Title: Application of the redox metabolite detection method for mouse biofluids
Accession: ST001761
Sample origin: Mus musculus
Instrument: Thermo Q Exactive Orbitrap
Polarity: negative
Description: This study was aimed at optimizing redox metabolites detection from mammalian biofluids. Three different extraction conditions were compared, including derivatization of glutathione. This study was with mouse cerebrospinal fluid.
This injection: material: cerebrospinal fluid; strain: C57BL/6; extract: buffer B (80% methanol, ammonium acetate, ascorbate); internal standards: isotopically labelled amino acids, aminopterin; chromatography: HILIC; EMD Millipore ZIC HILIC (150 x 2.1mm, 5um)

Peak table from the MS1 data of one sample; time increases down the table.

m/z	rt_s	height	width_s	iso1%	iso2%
298.943	380	4.8e4	4	-	-
209.969	380	4.1e4	24	-	-
223.024	380	2.7e4	8	-	-
269.212	380	2.2e4	20	-	-
385.042	380	2.2e4	3	-	-
105.960	380	2.0e4	6	-	-
321.211	380	2.0e4	6	-	-
341.196	380	1.9e4	5	-	-
189.040	382	1.1e5	23	-	-
253.047	382	4.2e4	12	-	-
220.147	382	4.0e4	6	-	-
201.088	382	3.9e4	18	-	-
261.025	382	3.2e4	30	-	-
142.015	382	2.8e4	27	-	-
128.012	382	1.9e4	6	-	-
74.025	382	1.9e4	8	-	-
187.016	383	1.3e5	8	-	-
80.012	383	1.9e4	11	-	-
187.018	385	7.6e4	5	-	-
157.051	385	2.6e4	20	-	-
207.051	386	1.1e5	21	-	-
93.019	386	3.4e4	17	-	-
133.066	386	2.0e4	20	-	-
112.999	386	2.0e4	9	-	-
327.036	388	8.7e4	3	-	-
298.943	388	8.1e4	3	-	-
132.868	388	2.5e4	11	-	-
238.128	388	2.2e4	22	-	-
207.012	388	2.2e4	8	-	-
174.041	388	2.2e4	12	-	-
214.036	388	2.0e4	15	-	-
166.015	388	1.9e4	15	-	-
152.982	388	1.9e4	11	-	-
249.171	389	2.3e4	8	-	-
347.063	389	2.2e4	8	-	-
101.061	391	1.8e5	44	-	-
173.082	391	2.8e4	71	-	-
213.143	391	2.2e4	27	-	-
294.994	391	2.2e4	24	-	-
174.955	391	2.0e4	8	-	-
242.078	392	1.4e5	20	-	-
228.999	392	1.1e5	17	-	-
96.977	392	1.1e5	5	-	-
151.077	392	2.6e4	8	-	-
257.925	392	2.0e4	3	-	-
170.082	392	1.9e4	6	-	-
226.997	394	4.4e4	7	-	-
76.012	394	4.3e4	20	-	-
221.182	394	2.5e4	18	-	-
187.061	394	2.4e4	38	-	-
377.037	394	2.2e4	14	-	-
77.970	394	2.2e4	12	-	-
215.068	394	2.0e4	9	-	-
139.051	394	2.0e4	18	-	-
125.900	395	3.9e4	17	-	-
327.036	395	3.8e4	6	-	-
243.052	395	3.1e4	3	-	-
123.057	395	2.7e4	41	-	-
263.041	395	2.5e4	17	-	-
306.986	395	2.1e4	5	-	-
287.005	395	2.0e4	6	-	-
243.082	395	2.0e4	12	-	-
159.011	397	7.6e4	15	-	-
266.151	397	4.5e4	20	-	-
132.868	397	4.0e4	36	-	-
244.986	397	3.6e4	8	-	-
211.025	397	3.3e4	50	-	-
151.051	397	2.6e4	38	-	-
157.062	397	2.5e4	11	-	-
94.984	397	2.5e4	8	-	-
123.020	397	2.0e4	9	-	-
282.911	397	2.0e4	8	-	-
275.041	398	3.0e4	29	-	-
91.040	398	3.5e4	86	-	-
207.139	398	2.4e4	36	-	-
107.934	398	2.1e4	6	-	-
144.030	398	1.9e4	8	-	-
140.035	398	1.8e4	20	-	-
132.030	400	4.9e4	21	-	-
161.046	400	3.0e4	106	-	-
158.014	400	2.0e4	11	-	-
329.063	400	1.9e4	22	-	-
225.036	401	2.6e4	10	-	-
125.061	401	2.7e4	9	-	-
153.031	401	2.7e4	33	-	-
223.134	401	2.4e4	8	-	-
227.129	401	2.1e4	11	-	-
125.097	401	2.1e4	9	-	-
298.943	403	5.2e4	6	-	-
327.036	403	4.4e4	6	-	-
185.043	403	3.3e4	15	-	-
130.023	403	3.0e4	29	-	-
213.002	403	2.6e4	23	-	-
137.905	403	2.5e4	14	-	-
252.994	403	2.4e4	7	-	-
159.103	403	2.3e4	41	-	-
167.038	403	2.3e4	23	-	-
125.025	403	2.0e4	21	-	-
201.113	403	1.9e4	18	-	-
162.960	404	1.2e5	72	-	-
236.005	404	4.8e4	38	-	-
220.937	404	4.1e4	5	-	-
220.147	404	3.7e4	5	-	-
150.002	404	3.4e4	87	-	-
125.900	404	2.9e4	9	-	-
350.871	404	2.7e4	3	-	-
236.979	404	2.2e4	17	-	-
134.865	404	2.1e4	24	-	-
328.880	404	1.9e4	12	-	-
222.915	406	3.9e4	14	-	-
241.145	406	3.4e4	17	-	-
122.033	406	3.1e4	75	-	-
163.113	406	2.9e4	35	-	-
121.041	406	2.4e4	26	-	-
131.072	406	2.3e4	33	-	-
112.052	406	2.2e4	11	-	-
319.900	406	2.1e4	5	-	-
306.986	406	2.0e4	6	-	-
96.978	407	9.9e4	20	-	-
222.098	407	3.7e4	26	-	-
260.929	407	2.5e4	29	-	-
124.040	407	2.2e4	72	-	-
77.970	407	2.2e4	9	-	-
244.906	410	5.2e4	46	-	-
246.930	410	3.1e4	10	-	-
426.861	410	2.6e4	5	-	-
294.135	410	2.6e4	5	-	-
236.105	410	2.3e4	5	-	-
252.074	410	2.1e4	6	-	-
313.165	410	1.9e4	24	-	-
360.889	412	3.0e4	30	-	-
294.904	412	5.8e4	51	-	-
320.896	412	4.9e4	53	-	-
312.915	412	3.8e4	31	-	-
218.031	412	2.3e4	21	-	-
251.016	412	2.2e4	9	-	-
223.024	412	2.2e4	6	-	-
125.900	412	2.1e4	9	-	-
304.068	412	2.0e4	12	-	-
221.155	412	1.9e4	5	-	-
373.090	412	1.9e4	9	-	-
258.921	413	6.5e4	51	-	-
154.948	413	9.9e4	72	-	-
257.982	413	5.9e4	3	-	-
269.078	413	5.7e4	5	-	-
306.986	413	4.2e4	5	-	-
233.030	413	4.0e4	22	-	-
136.975	413	3.2e4	42	-	-
119.050	413	2.8e4	30	-	-
240.051	413	1.9e4	8	-	-
137.905	413	1.9e4	6	-	-
152.996	415	7.8e4	20	-	-
173.057	415	4.1e4	20	-	-
280.904	415	2.7e4	17	-	-
138.056	415	2.3e4	6	-	-
112.041	416	1.9e4	23	-	-
358.881	416	1.9e4	10	-	-
86.000	418	1.7e5	6	-	-
327.036	418	1.5e5	3	10	-
200.020	418	1.5e5	6	-	-
257.982	418	1.4e5	5	-	-
153.997	418	1.4e5	11	-	-
122.968	418	1.2e5	78	-	-
269.078	418	9.3e4	4	-	-
306.986	418	9.0e4	6	-	-
385.042	418	6.8e4	5	-	-
88.988	418	6.3e4	26	-	-
134.048	418	5.1e4	8	-	-
194.940	418	3.9e4	65	-	-
355.031	418	3.7e4	3	-	-
374.074	418	2.6e4	17	-	-
144.976	418	2.6e4	23	-	-
298.157	418	2.5e4	3	-	-
167.038	418	2.4e4	12	-	-
96.009	418	2.3e4	12	-	-
331.031	418	2.0e4	3	-	-
313.931	418	1.9e4	15	-	-
206.950	419	1.1e5	74	-	-
187.098	419	4.8e4	42	-	-
160.025	419	4.8e4	20	-	-
215.020	419	4.6e4	23	-	-
276.932	419	3.3e4	29	-	-
173.958	419	3.1e4	41	-	-
140.036	419	2.2e4	24	-	-
328.880	419	2.1e4	20	-	-
233.078	419	1.9e4	11	-	-
138.942	419	1.9e4	18	-	-
180.990	419	1.9e4	12	-	-
377.037	421	2.0e4	17	-	-
107.050	421	2.7e4	54	-	-
207.012	421	2.6e4	35	-	-
99.020	421	2.5e4	24	-	-
143.046	421	2.3e4	17	-	-
107.934	421	2.2e4	18	-	-
157.087	422	9.5e4	297	-	-
174.955	422	2.6e4	36	-	-
125.036	422	2.4e4	23	-	-
199.134	422	2.3e4	38	-	-
74.025	422	1.9e4	6	-	-
188.940	424	1.7e5	72	-	-
124.988	424	1.2e5	29	-	-
140.978	424	1.1e5	77	-	-
116.072	424	1.1e5	20	-	-
146.966	424	8.8e4	39	-	-
298.944	424	7.4e4	4	-	-
204.914	424	7.0e4	71	-	-
298.914	424	6.1e4	29	-	-
290.052	424	4.7e4	12	-	-
184.968	424	4.4e4	41	-	-
310.878	424	3.5e4	26	-	-
269.079	424	3.1e4	3	-	-
92.026	424	2.9e4	32	-	-
153.092	424	2.6e4	65	-	-
170.046	424	2.2e4	11	-	-
253.145	424	2.0e4	11	-	-
213.144	424	2.0e4	14	-	-
141.056	424	2.0e4	21	-	-
128.036	425	1.5e5	15	-	-
232.925	425	6.9e4	45	-	-
285.073	425	5.6e4	19	-	-
334.897	425	5.3e4	48	-	-
127.004	425	4.7e4	8	-	-
400.869	425	3.2e4	20	-	-
176.021	425	2.1e4	8	-	-
130.088	425	2.1e4	24	-	-
80.012	425	2.0e4	12	-	-
188.021	425	1.9e4	8	-	-
287.005	427	2.9e4	11	-	-
147.030	427	1.5e5	15	-	-
262.908	427	2.8e4	18	-	-
279.036	427	2.8e4	24	-	-
119.050	427	2.7e4	36	-	-
134.973	427	2.5e4	24	-	-
125.061	427	2.3e4	15	-	-
133.066	427	2.1e4	32	-	-
127.999	427	2.0e4	18	-	-
217.036	428	1.7e5	23	-	-
95.980	428	1.5e5	15	-	-
155.072	428	3.1e4	118	-	-
215.068	428	2.9e4	23	-	-
248.059	428	2.3e4	9	-	-
327.036	430	4.0e4	3	-	-
127.003	430	5.4e4	6	-	-
127.040	430	3.5e4	59	-	-
157.051	430	2.8e4	60	-	-
247.046	430	2.4e4	24	-	-
159.103	430	2.1e4	29	-	-
167.038	430	2.0e4	12	-	-
96.978	431	9.7e4	8	-	-
197.155	431	2.0e4	6	-	-
105.014	433	4.0e4	17	-	-
221.119	433	2.0e4	8	-	-
223.077	433	2.0e4	6	-	-
170.083	433	2.0e4	12	-	-
329.064	433	1.9e4	19	-	-
77.970	433	1.9e4	12	-	-
306.986	434	3.6e4	6	-	-
257.982	434	3.0e4	5	-	-
221.036	434	8.7e4	20	-	-
232.966	434	5.7e4	12	-	-
127.004	434	5.1e4	6	-	-
327.036	434	3.8e4	5	-	-
125.901	434	3.4e4	11	-	-
297.010	434	3.3e4	12	-	-
209.993	434	2.7e4	20	-	-
94.978	434	2.3e4	11	-	-
269.078	434	1.9e4	9	-	-
189.997	436	1.6e5	23	-	-
330.980	436	5.3e4	17	-	-
164.986	436	3.1e4	15	-	-
163.113	436	2.8e4	27	-	-
294.047	436	2.8e4	24	-	-
305.033	436	2.5e4	5	-	-
221.182	436	2.5e4	11	-	-
214.036	436	2.2e4	17	-	-
333.047	436	1.9e4	3	-	-
96.978	437	9.8e4	5	-	-
272.958	437	3.0e4	17	-	-
230.975	437	2.9e4	14	-	-
282.085	437	2.5e4	20	-	-
187.061	437	2.2e4	27	-	-
304.981	439	1.8e5	18	-	-
120.070	439	1.5e5	9	-	-
151.061	439	1.2e5	6	-	-
130.015	439	9.6e4	9	-	-
240.015	439	8.2e4	15	-	-
133.087	439	7.0e4	131	-	-
244.047	439	4.5e4	20	-	-
113.061	439	4.2e4	122	-	-
180.958	439	3.2e4	51	-	-
182.964	439	3.2e4	36	-	-
153.020	439	3.2e4	20	-	-
140.966	439	3.2e4	18	-	-
308.953	439	2.9e4	6	-	-
223.134	439	2.4e4	9	-	-
104.991	439	2.4e4	17	-	-
123.057	439	2.3e4	41	-	-
330.935	439	2.0e4	8	-	-
107.024	441	1.5e5	20	-	-
233.028	441	1.4e5	15	-	-
286.971	441	1.1e5	22	12	-
207.997	441	9.4e4	24	-	-
277.057	441	7.7e4	33	-	-
156.943	441	6.3e4	65	-	-
166.994	441	5.9e4	18	-	-
72.993	441	4.8e4	26	-	-
144.976	441	2.3e4	11	-	-
210.990	441	2.1e4	12	-	-
211.134	441	2.1e4	12	-	-
105.023	442	1.3e5	11	-	-
105.016	442	1.2e5	9	-	-
265.074	442	8.7e4	12	-	-
303.985	442	5.7e4	12	-	-
219.043	442	5.4e4	14	-	-
131.016	442	5.4e4	20	-	-
93.001	442	4.6e4	121	-	-
257.982	442	4.0e4	2	-	-
197.010	442	3.7e4	24	-	-
396.962	442	3.0e4	2	-	-
111.045	442	3.0e4	116	-	-
285.974	442	2.5e4	18	-	-
291.161	442	2.0e4	9	-	-
318.047	443	2.4e4	15	-	-
298.047	444	3.2e4	5	-	-
201.114	444	2.4e4	35	-	-
265.164	444	1.9e4	18	-	-
278.985	445	3.2e4	22	-	-
124.041	445	2.7e4	18	-	-
125.061	445	2.4e4	11	-	-
305.981	445	2.3e4	17	-	-
134.973	445	1.9e4	8	-	-
352.089	446	5.2e4	37	-	-
180.067	447	1.5e5	20	-	-
149.046	447	2.8e4	17	-	-
306.986	447	2.3e4	5	-	-
159.030	447	2.2e4	20	-	-
223.077	447	2.2e4	6	-	-
137.941	447	1.9e4	18	-	-
200.020	448	6.4e4	5	-	-
327.036	448	5.9e4	3	-	-
124.992	448	3.7e4	11	-	-
298.943	448	3.6e4	3	-	-
186.041	448	3.3e4	11	-	-
137.025	448	3.3e4	33	-	-
263.041	448	2.5e4	15	-	-
166.015	448	2.4e4	18	-	-
305.033	448	2.4e4	4	-	-
144.030	448	2.3e4	59	-	-
264.078	448	2.3e4	14	-	-
355.031	448	2.2e4	5	-	-
216.052	448	2.1e4	6	-	-
236.979	448	2.0e4	4	-	-
229.036	448	2.0e4	14	-	-
351.077	448	2.0e4	9	-	-
275.013	448	1.9e4	9	-	-
170.997	448	1.9e4	17	-	-
116.072	448	1.9e4	17	-	-
124.988	450	1.4e5	33	-	-
245.078	450	1.1e5	17	-	-
212.076	450	9.6e4	20	-	-
245.030	450	4.6e4	21	-	-
167.852	450	4.2e4	12	-	-
252.068	450	3.9e4	15	-	-
174.041	450	3.7e4	17	-	-
189.041	450	3.5e4	14	-	-
202.049	450	3.3e4	14	-	-
189.091	450	3.2e4	20	-	-
225.186	450	3.1e4	9	-	-
174.955	450	2.8e4	15	-	-
299.044	450	2.7e4	9	-	-
172.025	450	2.5e4	54	-	-
353.201	450	2.5e4	6	-	-
228.051	450	2.0e4	4	-	-
125.036	450	2.0e4	8	-	-
169.850	451	4.6e4	12	-	-
93.019	451	2.9e4	15	-	-
137.987	451	2.2e4	17	-	-
90.971	453	9.5e4	83	-	-
191.989	453	2.4e4	12	-	-
197.155	453	2.2e4	14	-	-
318.040	453	2.1e4	12	-	-
138.942	453	2.1e4	14	-	-
213.971	453	1.9e4	8	-	-
166.055	454	1.8e5	29	-	-
96.978	454	1.0e5	18	-	-
222.765	454	9.1e4	11	-	-
224.763	454	6.5e4	11	-	-
151.997	454	5.7e4	18	-	-
134.048	454	5.4e4	53	-	-
220.767	454	3.3e4	9	-	-
74.994	454	3.1e4	45	-	-
168.031	454	3.0e4	26	-	-
270.252	454	2.4e4	5	-	-
125.097	454	2.4e4	11	-	-
94.030	454	2.3e4	8	-	-
173.082	454	2.2e4	20	-	-
327.036	456	4.2e4	3	-	-
364.991	456	3.2e4	3	-	-
226.036	456	3.2e4	5	-	-
170.994	456	3.0e4	21	-	-
